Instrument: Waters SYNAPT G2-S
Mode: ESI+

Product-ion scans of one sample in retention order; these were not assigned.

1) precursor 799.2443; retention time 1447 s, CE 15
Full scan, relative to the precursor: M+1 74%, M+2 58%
223.2595(100.0); 196.1290(53.7); 519.5382(53.7); 725.6108(53.7); 324.8206(52.6); 542.4275(50.5); 647.5963(43.2); 553.8264(41.1); 384.2394(38.9); 558.1503(38.9); 535.4670(34.7); 176.8732(32.6); 711.5334(32.6); 536.8340(30.5)

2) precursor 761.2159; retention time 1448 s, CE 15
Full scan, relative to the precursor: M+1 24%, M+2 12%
281.0500(100.0); 282.0522(44.3); 283.0473(41.5); 147.0663(40.1); 341.0170(33.8); 221.0856(22.5); 343.0146(21.8); 328.9612(21.5); 505.1068(20.8); 342.0156(19.4); 355.0661(15.6); 356.0683(14.2); 417.0278(13.9); 417.0396(11.9)

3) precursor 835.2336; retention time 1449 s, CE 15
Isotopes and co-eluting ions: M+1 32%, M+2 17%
281.0499(100.0); 356.0699(68.3); 355.0695(63.7); 221.0839(48.1); 282.0498(47.8); 357.0716(41.5); 357.0630(34.8); 341.0158(28.9); 147.0635(26.6); 266.9958(26.3); 283.0512(24.5); 223.0797(23.9); 342.0155(22.0); 505.1033(21.7)

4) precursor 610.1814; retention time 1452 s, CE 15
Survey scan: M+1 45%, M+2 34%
355.0670(100.0); 266.9976(71.5); 281.0509(59.7); 221.0860(41.1); 400.9830(41.0); 355.0741(40.7); 356.0683(36.5); 267.9988(32.1); 222.0839(23.1); 357.0627(17.9); 326.9655(15.1); 356.0758(14.3); 221.0803(13.9); 285.0095(11.3)

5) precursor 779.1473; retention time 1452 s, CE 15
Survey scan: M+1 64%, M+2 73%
779.1499(100.0); 167.8258(34.2); 711.4137(9.0); 133.0861(6.6); 597.6911(5.5); 748.0382(5.3); 153.0915(5.0); 256.7284(4.8); 176.8748(4.5); 460.8936(4.5); 337.2651(4.2); 450.4712(4.2); 772.5445(4.2); 523.4656(4.0)

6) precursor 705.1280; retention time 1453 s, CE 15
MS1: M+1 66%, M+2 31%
705.1298(100.0); 159.9139(23.4); 549.6240(18.3); 414.7592(15.2); 286.7793(14.8); 430.2973(13.7); 463.8211(13.3); 545.9085(13.3); 696.9903(12.1); 687.4394(12.1); 309.2980(11.7); 327.0732(11.7); 268.9945(11.3); 653.1804(11.3)

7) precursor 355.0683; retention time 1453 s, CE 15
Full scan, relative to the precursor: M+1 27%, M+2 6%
341.0139(100.0); 339.1884(79.8); 324.9829(66.1); 268.0019(57.3); 222.9348(41.1); 266.9979(40.3); 250.9711(37.9); 198.1215(37.9); 327.9554(33.1); 184.1068(31.4); 215.1806(29.8); 325.9912(25.0); 261.1322(22.6); 176.8986(19.4)

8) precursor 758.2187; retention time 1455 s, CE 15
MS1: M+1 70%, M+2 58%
281.0509(100.0); 341.0177(55.0); 221.0839(31.8); 282.0522(28.5); 147.0649(20.9); 415.0336(18.0); 355.0684(17.0); 283.0480(16.3); 326.9657(15.7); 429.0850(14.9); 758.2147(14.5); 342.0162(13.7); 207.0340(10.8); 430.0856(10.2)

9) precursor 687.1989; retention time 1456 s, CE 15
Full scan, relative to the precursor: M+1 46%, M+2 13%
343.0186(100.0); 341.0167(99.2); 357.0655(53.2); 430.0849(51.1); 221.0847(48.5); 431.0807(47.9); 118.9806(41.7); 431.0934(39.1); 429.0868(39.0); 267.0005(37.8); 342.0135(37.6); 147.0659(35.7); 222.0826(29.2); 687.1909(27.9)

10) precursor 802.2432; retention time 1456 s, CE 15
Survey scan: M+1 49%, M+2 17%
326.2421(100.0); 154.1260(94.1); 609.0854(74.5); 199.1659(72.6); 264.2658(66.7); 257.2386(64.7); 418.3628(60.8); 476.8553(60.8); 682.7151(60.8); 287.1251(58.8); 646.0450(54.9); 736.2556(54.9); 196.8459(52.9); 374.0133(52.9)

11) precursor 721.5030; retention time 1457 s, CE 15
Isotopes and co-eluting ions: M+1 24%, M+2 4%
137.0250(100.0); 721.5034(19.0); 587.4268(12.2); 673.3325(11.8); 408.1005(10.6); 661.5972(10.2); 694.5803(10.2); 332.2838(9.4); 261.0628(9.1); 574.5432(9.1); 272.1822(8.7); 570.4904(8.7); 573.4488(8.3); 197.1618(7.9)

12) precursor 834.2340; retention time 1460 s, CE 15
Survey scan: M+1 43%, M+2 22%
355.0693(100.0); 281.0502(62.5); 221.0841(61.6); 357.0669(45.9); 356.0726(41.5); 282.0518(33.9); 356.0649(32.7); 266.9992(27.1); 283.0502(20.7); 222.0844(19.1); 341.0153(17.2); 207.0324(15.6); 834.2395(15.5); 401.9828(10.5)

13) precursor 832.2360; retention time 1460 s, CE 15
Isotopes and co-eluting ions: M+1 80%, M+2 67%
355.0687(100.0); 281.0502(63.6); 221.0835(50.9); 266.9989(37.4); 356.0697(32.8); 341.0163(32.3); 282.0504(20.4); 357.0670(17.9); 147.0646(17.4); 326.9692(15.5); 832.2388(15.0); 207.0305(13.4); 400.9824(12.8); 429.0868(11.5)

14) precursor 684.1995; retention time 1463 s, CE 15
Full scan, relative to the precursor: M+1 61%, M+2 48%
341.0181(100.0); 221.0849(44.2); 342.0187(38.6); 429.0890(37.4); 266.9994(35.3); 355.0688(32.3); 207.0316(30.7); 281.0517(27.3); 147.0659(24.3); 430.0898(21.0); 324.9853(17.1); 343.0135(14.1); 431.0841(13.2); 356.0710(12.5)

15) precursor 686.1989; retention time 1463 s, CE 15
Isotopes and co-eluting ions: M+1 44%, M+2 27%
341.0167(100.0); 343.0164(66.0); 342.0230(46.3); 355.0687(43.9); 430.0880(43.4); 431.0869(42.7); 207.0316(40.8); 357.0652(40.0); 221.0845(38.4); 356.0712(37.3); 281.0490(36.9); 268.0021(27.5); 267.0002(25.8); 324.9881(25.2)

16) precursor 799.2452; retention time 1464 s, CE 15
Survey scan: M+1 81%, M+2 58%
514.0354(100.0); 326.9706(88.2); 693.2799(82.4); 723.6658(73.5); 759.4910(63.2); 109.1016(61.8); 647.5129(60.3); 741.5340(58.8); 538.4904(55.9); 605.0279(54.4); 171.0987(52.9); 582.7493(52.9); 370.8089(51.5); 252.8367(48.5)

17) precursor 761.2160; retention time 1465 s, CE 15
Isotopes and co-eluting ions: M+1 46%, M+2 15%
282.0518(100.0); 281.0507(74.8); 283.0473(58.8); 284.0469(32.1); 147.0661(31.3); 328.9641(28.1); 343.0131(26.0); 221.0834(24.2); 341.0146(22.5); 417.0313(21.3); 281.0447(20.8); 357.0608(20.8); 223.0849(20.4); 343.0225(20.1)

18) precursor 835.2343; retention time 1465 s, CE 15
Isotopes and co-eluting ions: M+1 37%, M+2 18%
355.0700(100.0); 356.0708(88.5); 357.0670(85.6); 281.0515(76.2); 283.0485(50.2); 341.0153(34.3); 147.0646(34.0); 221.0861(34.0); 221.0800(32.6); 266.9972(30.5); 835.2450(28.5); 343.0172(25.6); 222.0885(23.6); 223.0805(23.4)

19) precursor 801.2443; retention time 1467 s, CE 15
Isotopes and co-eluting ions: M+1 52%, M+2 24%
712.6664(100.0); 692.5894(85.5); 656.3015(53.3); 716.8289(53.3); 570.5291(52.2); 535.0623(48.9); 521.2173(45.6); 312.1035(43.3); 345.4100(41.1); 552.2820(40.0); 684.6976(40.0); 147.0850(38.9); 386.7849(37.8); 632.6453(37.8)

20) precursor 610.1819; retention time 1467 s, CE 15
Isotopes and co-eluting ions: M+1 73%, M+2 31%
355.0700(100.0); 266.9978(64.0); 281.0510(55.4); 221.0840(48.6); 356.0718(37.3); 357.0649(36.6); 400.9822(22.7); 267.9985(19.6); 282.0532(17.1); 610.1813(14.4); 147.0664(12.2); 223.0834(10.2); 269.0009(9.6); 326.9627(8.9)

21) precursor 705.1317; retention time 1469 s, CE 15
579.9344(100.0); 705.1260(43.5); 564.0257(11.1); 680.5940(10.2); 431.1164(8.9); 584.5451(7.5); 191.1204(7.0); 680.5042(7.0); 663.5115(6.4); 332.3392(6.1); 170.0773(5.7); 446.1035(5.0); 112.8972(4.6); 604.2753(4.6)

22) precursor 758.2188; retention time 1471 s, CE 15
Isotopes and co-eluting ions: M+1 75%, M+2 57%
281.0509(100.0); 341.0176(46.4); 282.0509(26.9); 221.0849(26.3); 147.0659(26.0); 415.0356(19.4); 326.9654(18.3); 207.0331(17.6); 355.0695(16.6); 266.9994(15.2); 342.0183(14.7); 758.2234(14.5); 503.1064(12.8); 283.0493(10.5)

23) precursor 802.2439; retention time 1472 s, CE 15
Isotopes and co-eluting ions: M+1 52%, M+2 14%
707.9150(100.0); 473.3257(87.5); 665.4341(78.6); 154.1235(76.6); 195.1349(69.7); 610.4337(69.7); 490.0579(66.1); 743.6743(66.1); 787.6671(66.1); 675.5852(62.5); 800.5729(62.5); 730.3725(60.7); 362.6980(59.0); 190.8549(57.1)

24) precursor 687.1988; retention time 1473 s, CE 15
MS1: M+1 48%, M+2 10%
341.0159(100.0); 342.0175(97.7); 343.0138(91.2); 431.0871(58.5); 355.0715(54.8); 147.0664(48.2); 209.0325(45.6); 344.0122(43.1); 402.9796(43.0); 221.0828(35.7); 222.0867(30.1); 357.0691(28.4); 148.0700(27.5); 208.0343(27.5)

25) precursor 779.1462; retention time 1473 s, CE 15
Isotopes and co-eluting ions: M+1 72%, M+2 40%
779.1458(100.0); 699.5966(14.1); 281.0535(12.1); 131.0266(11.9); 523.4641(10.4); 564.6592(10.2); 112.8938(9.5); 467.7787(9.0); 757.4586(8.7); 626.4594(8.3); 406.3561(8.0); 479.3646(8.0); 344.0182(7.8); 763.6865(7.8)

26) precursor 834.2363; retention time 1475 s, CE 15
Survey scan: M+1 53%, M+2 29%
356.0690(100.0); 357.0680(91.0); 355.0701(85.5); 221.0834(85.4); 281.0485(79.0); 266.9987(65.9); 282.0557(52.0); 207.0333(49.2); 341.0171(46.2); 281.0537(45.8); 834.2438(36.2); 147.0659(36.0); 355.0616(32.6); 282.0481(29.6)

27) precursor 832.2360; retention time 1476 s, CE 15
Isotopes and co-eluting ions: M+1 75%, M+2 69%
355.0688(100.0); 281.0510(77.4); 221.0847(52.7); 266.9973(37.7); 356.0706(37.7); 341.0172(32.9); 357.0667(24.0); 147.0654(23.0); 832.2349(19.1); 207.0326(15.6); 400.9836(13.1); 282.0495(12.0); 415.0332(11.7); 283.0516(8.9)

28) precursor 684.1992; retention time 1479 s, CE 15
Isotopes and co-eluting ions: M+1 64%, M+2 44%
341.0166(100.0); 355.0687(42.4); 429.0858(35.4); 221.0833(30.6); 207.0319(29.1); 266.9980(26.2); 281.0496(25.5); 342.0175(20.6); 430.0857(19.9); 147.0653(19.8); 324.9855(16.9); 400.9836(16.9); 356.0715(14.9); 343.0143(13.2)

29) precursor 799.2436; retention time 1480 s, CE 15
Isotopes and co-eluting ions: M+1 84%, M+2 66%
162.9994(100.0); 166.1596(47.9); 526.9559(21.4); 692.1432(21.4); 743.6417(12.2); 712.8481(11.4); 739.7679(11.1); 783.6287(11.1); 794.1813(11.1); 754.6455(10.8); 771.8961(10.8); 561.3187(10.3); 631.1801(10.3); 702.3667(8.7)

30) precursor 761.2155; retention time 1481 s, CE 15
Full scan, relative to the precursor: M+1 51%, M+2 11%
281.0531(100.0); 343.0136(65.6); 283.0482(58.7); 282.0479(58.0); 221.0834(44.6); 341.0160(44.3); 147.0648(44.1); 342.0144(37.7); 761.2095(33.3); 208.0334(21.9); 504.1067(21.4); 344.0136(18.6); 284.0481(18.6); 345.0079(16.2)

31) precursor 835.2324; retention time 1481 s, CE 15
357.0692(100.0); 221.0852(98.5); 281.0487(92.5); 355.0718(78.4); 282.0508(76.7); 283.0463(76.1); 356.0719(60.9); 341.0179(55.6); 147.0658(54.0); 222.0861(43.5); 343.0146(41.9); 749.2725(41.8); 358.0710(38.0); 357.0590(34.2)

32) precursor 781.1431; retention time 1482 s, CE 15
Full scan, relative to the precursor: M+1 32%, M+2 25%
781.1417(100.0); 781.1547(45.5); 509.4601(16.6); 123.1155(15.9); 509.4509(14.2); 523.4760(13.6); 306.8558(10.5); 594.6810(10.5); 270.2482(8.9); 112.8960(8.5); 265.0138(7.6); 733.5891(7.6); 325.2348(6.8); 330.1516(6.8)

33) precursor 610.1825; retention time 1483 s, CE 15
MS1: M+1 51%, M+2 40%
355.0673(100.0); 266.9983(74.4); 221.0851(49.4); 281.0532(34.7); 356.0677(33.9); 326.9666(26.4); 221.0795(24.6); 147.0661(23.3); 357.0632(21.2); 282.0531(16.6); 281.0485(16.1); 268.0047(15.5); 357.0694(15.5); 415.0343(15.4)

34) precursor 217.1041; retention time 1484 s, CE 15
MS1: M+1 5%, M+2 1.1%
167.0179(100.0); 217.1072(37.3); 163.1248(14.8); 134.0606(11.5); 148.0892(11.1); 171.8780(11.1); 169.1030(10.7); 107.0843(8.2); 131.0352(8.2); 103.0561(8.1); 161.0980(7.8); 177.0788(7.8); 136.0775(7.4); 191.1263(7.4)

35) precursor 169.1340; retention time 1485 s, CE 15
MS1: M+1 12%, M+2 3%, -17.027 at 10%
111.0916(100.0); 169.1317(99.4); 124.9465(59.6); 156.0804(59.6); 169.1369(46.1); 119.0095(44.7)

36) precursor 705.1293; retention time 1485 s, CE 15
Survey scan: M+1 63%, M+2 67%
705.1328(100.0); 446.1656(20.4); 329.9363(8.7); 499.7993(7.5); 215.1218(6.5); 439.2044(5.6); 593.4020(5.3); 115.1340(4.8); 371.1026(4.6); 409.8854(4.5); 609.1633(4.1); 421.2333(3.9); 610.8307(3.9); 284.2659(3.8)

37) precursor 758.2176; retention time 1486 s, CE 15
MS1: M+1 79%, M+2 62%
281.0502(100.0); 341.0172(44.9); 221.0840(30.1); 147.0662(25.5); 282.0516(23.5); 355.0674(21.0); 326.9639(20.1); 342.0154(19.2); 283.0482(16.9); 207.0311(16.7); 429.0838(15.2); 758.2188(12.0); 503.1057(11.0); 504.1048(8.8)

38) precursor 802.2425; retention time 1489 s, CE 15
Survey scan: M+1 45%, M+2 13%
404.7826(100.0); 176.8764(45.8); 770.3611(44.6); 718.6545(41.0); 790.8374(41.0); 510.4673(39.8); 250.2013(34.9); 478.3506(34.9); 244.9624(31.3); 573.4894(31.3); 184.0757(28.9); 185.0778(28.9); 665.4141(28.9); 555.6620(27.7)

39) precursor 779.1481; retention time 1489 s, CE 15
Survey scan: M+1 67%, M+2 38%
779.1459(100.0); 692.4953(13.7); 283.2646(13.0); 754.6478(12.0); 721.4531(10.1); 382.2451(9.8); 283.8203(8.1); 662.7054(7.9); 773.7679(7.9); 176.8736(7.6); 521.4582(7.6); 537.5009(7.6); 547.3389(7.6); 160.9007(7.4)

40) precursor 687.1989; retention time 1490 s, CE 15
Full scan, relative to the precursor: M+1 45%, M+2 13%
343.0148(100.0); 342.0157(66.8); 431.0908(65.4); 357.0670(51.3); 430.0864(43.0); 341.0173(41.3); 344.0094(38.0); 345.0133(37.2); 221.0865(37.0); 223.0820(36.8); 147.0660(33.1); 282.0477(31.9); 281.0501(30.9); 268.9941(26.8)

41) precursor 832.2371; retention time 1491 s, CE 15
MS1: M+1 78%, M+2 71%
355.0696(100.0); 281.0512(69.2); 221.0847(56.7); 356.0692(50.5); 266.9992(34.1); 282.0511(23.8); 207.0305(18.7); 147.0653(16.6); 832.2347(15.4); 357.0665(15.3); 341.0133(14.4); 283.0454(13.7); 341.0221(12.3); 415.0290(10.1)

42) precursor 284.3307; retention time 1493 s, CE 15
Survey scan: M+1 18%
284.3322(100.0); 222.9363(9.7); 268.0044(7.8); 183.0954(5.8); 133.0909(5.2); 268.9785(4.7); 185.1298(3.7); 255.2690(3.5); 211.1241(3.3); 267.0002(3.3); 251.9659(3.1); 252.9452(3.1); 205.0586(3.1); 267.9979(3.0)

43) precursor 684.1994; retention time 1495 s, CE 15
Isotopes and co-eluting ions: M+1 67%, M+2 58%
341.0165(100.0); 429.0887(62.5); 221.0841(43.2); 355.0691(42.4); 342.0172(38.7); 207.0318(32.7); 281.0503(30.5); 266.9996(28.1); 147.0660(24.0); 430.0876(21.0); 343.0150(19.5); 356.0668(19.1); 324.9864(16.8); 684.1999(12.4)

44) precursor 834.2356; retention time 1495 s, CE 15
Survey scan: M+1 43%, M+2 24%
355.0703(100.0); 357.0680(60.6); 282.0523(53.8); 221.0843(53.6); 356.0673(50.2); 281.0545(48.2); 266.9994(39.7); 281.0481(35.9); 207.0323(31.3); 283.0477(29.1); 341.0189(27.9); 342.0173(25.9); 268.0015(23.9); 834.2446(22.7)

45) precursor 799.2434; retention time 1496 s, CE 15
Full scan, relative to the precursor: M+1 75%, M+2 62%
775.6595(100.0); 172.1206(97.7); 523.4652(95.5); 666.9935(93.2); 539.3903(88.6); 408.7076(79.5); 416.7640(79.5); 499.6523(77.3); 499.1786(70.5); 154.1234(70.3); 517.5478(68.2); 306.7740(61.4); 547.2911(61.4); 313.2734(59.1)

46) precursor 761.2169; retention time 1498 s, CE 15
281.0503(100.0); 283.0477(38.3); 221.0835(34.6); 282.0504(33.9); 343.0141(31.3); 147.0654(29.2); 341.0154(23.6); 342.0196(15.9); 344.0139(15.0); 207.0333(14.7); 209.0284(14.6); 505.1086(14.3); 208.0315(12.7); 429.0880(12.4)

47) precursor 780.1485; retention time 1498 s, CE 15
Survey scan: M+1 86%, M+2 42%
780.1517(100.0); 509.4611(11.5); 497.3438(11.1); 341.0276(10.7); 537.4800(10.2); 523.4698(9.8); 227.2054(8.7); 509.4450(8.5); 620.3778(8.3); 115.0538(8.1); 357.0622(8.1); 481.4272(7.8); 535.4833(7.2); 740.2333(7.0)

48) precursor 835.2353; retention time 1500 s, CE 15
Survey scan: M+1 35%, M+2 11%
357.0657(100.0); 355.0685(91.0); 281.0514(82.6); 835.2415(57.0); 282.0493(51.0); 283.0509(50.2); 221.0840(46.3); 356.0767(42.4); 356.0671(42.1); 147.0649(36.2); 267.0000(30.4); 341.0144(25.4); 268.0023(25.0); 207.0311(24.9)
